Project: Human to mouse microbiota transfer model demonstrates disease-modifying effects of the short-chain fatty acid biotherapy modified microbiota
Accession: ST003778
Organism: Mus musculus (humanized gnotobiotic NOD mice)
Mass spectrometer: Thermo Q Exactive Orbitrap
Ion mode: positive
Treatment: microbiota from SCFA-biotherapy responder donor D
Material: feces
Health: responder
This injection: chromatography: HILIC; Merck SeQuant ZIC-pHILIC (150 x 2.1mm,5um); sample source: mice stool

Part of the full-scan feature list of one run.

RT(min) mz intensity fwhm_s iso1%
23.08 235.108 1.8e6 53 15
23.09 292.151 1.1e6 108 -
23.41 175.104 1.7e6 23 -
23.41 175.132 1.3e6 11 -
23.43 146.129 1.4e6 46 12
23.49 386.207 1.9e6 19 17
23.51 176.116 2.6e6 22 -
23.51 219.109 1.9e6 21 -
23.51 250.129 1.1e6 63 11
23.53 232.130 2.8e6 60 -
23.53 174.124 1.9e6 41 -
23.57 214.622 1.5e6 28 24
23.64 175.145 1.2e6 9 -
23.77 97.991 5.1e6 149 -
23.93 256.102 2.7e6 45 -
24.02 132.113 5.1e6 29 -
24.02 115.087 1.4e6 30 -
24.04 167.082 1.3e6 37 -
24.10 218.114 2.8e6 58 -
24.69 202.119 2.2e6 75 -
25.46 212.087 1.3e6 16 -
25.69 97.991 4.6e6 11 -
26.13 97.992 4.5e6 80 -
26.53 172.109 2.0e6 90 -
27.06 234.078 3.8e6 126 9
27.09 317.173 2.8e6 8 21
27.11 165.055 2.8e6 11 -
27.11 183.066 2.3e6 9 10
27.11 221.118 1.4e6 11 14
27.11 294.207 1.4e6 11 20
27.11 312.217 1.3e6 9 20
27.11 104.071 1.1e6 19 -
27.12 161.097 2.1e6 10 14
27.12 277.180 1.3e6 10 21
27.14 196.955 1.8e6 8 -
27.14 296.223 1.2e6 9 21
27.14 203.107 1.1e6 10 13
27.15 102.092 1.9e6 16 5
27.15 274.932 1.1e6 7 -
27.17 171.113 2.7e6 223 10
27.34 349.265 1.3e6 20 -
27.36 304.249 1.3e6 18 -
27.40 149.024 5.5e6 18 -
27.40 194.118 2.1e6 43 -
27.40 234.186 1.4e6 25 -
27.40 272.259 1.2e6 17 -
27.40 275.176 1.1e6 17 -
27.42 228.196 4.4e6 22 14
27.42 279.159 3.7e6 18 20
27.42 177.055 3.6e6 19 18
27.42 223.097 3.5e6 20 -
27.42 217.108 2.0e6 54 -
27.42 238.181 1.6e6 19 -
27.42 453.292 1.4e6 44 -
27.42 238.144 1.3e6 22 -
27.42 197.129 1.2e6 18 -
27.42 215.176 1.2e6 44 -
27.43 497.338 4.3e6 24 31
27.43 278.213 4.2e6 17 -
27.43 360.182 2.4e6 20 29
27.43 220.134 2.3e6 20 17
27.43 114.092 1.8e6 22 -
27.43 207.160 1.3e6 23 -
27.43 254.175 1.1e6 18 -
27.45 400.245 4.8e6 27 24
27.45 343.154 2.6e6 18 23
27.45 253.192 1.7e6 17 -
27.45 192.139 1.6e6 21 -
27.46 144.139 3.7e6 19 -
27.46 453.410 1.5e6 56 -
27.46 171.150 1.2e6 12 -
27.46 227.199 1.1e6 11 -
27.48 158.154 4.9e6 21 -
27.49 172.170 2.5e6 15 -
27.49 172.134 2.2e6 50 -
27.49 277.230 1.9e6 73 -
27.49 209.165 1.7e6 21 -
27.49 316.189 1.5e6 17 -
27.49 85.064 1.2e6 66 -
27.51 222.149 3.8e6 21 17
27.51 228.232 1.5e6 24 -
27.51 393.313 1.4e6 18 -
27.51 243.207 1.2e6 19 -
27.51 256.155 1.1e6 22 -
27.52 383.218 2.9e6 29 -
27.52 234.134 1.2e6 32 -
27.54 475.326 2.5e6 27 -
27.54 155.118 1.1e6 25 -
27.55 229.182 1.2e6 25 -
27.57 405.199 1.2e6 20 -
27.57 199.170 1.2e6 24 -
27.58 123.056 1.3e6 23 -
27.60 697.541 4.1e6 50 -
27.60 340.303 2.4e6 46 -
27.60 340.204 2.3e6 17 -
27.60 453.258 1.2e6 15 -
27.62 225.197 2.7e6 22 -
27.62 342.266 1.1e6 20 -
27.69 180.102 1.2e6 25 -
27.71 331.255 2.7e6 72 -
27.75 340.316 1.6e6 20 -
27.78 198.005 1.2e6 17 -
27.86 351.752 2.3e6 50 -
27.86 340.180 2.1e6 4 -
27.91 701.495 2.9e6 57 48
27.94 276.728 5.3e6 80 -
27.94 340.316 1.3e6 18 -
27.95 351.251 4.8e6 62 15
27.95 340.217 3.0e6 53 39
27.97 331.756 1.2e6 47 -
28.02 227.678 2.9e6 60 -
28.03 340.339 1.3e6 6 -
28.05 340.192 1.8e6 7 41
28.17 343.306 1.1e6 23 -
28.26 340.190 1.7e6 6 -
28.42 112.087 1.8e6 110 -
29.26 151.033 1.5e6 22 -
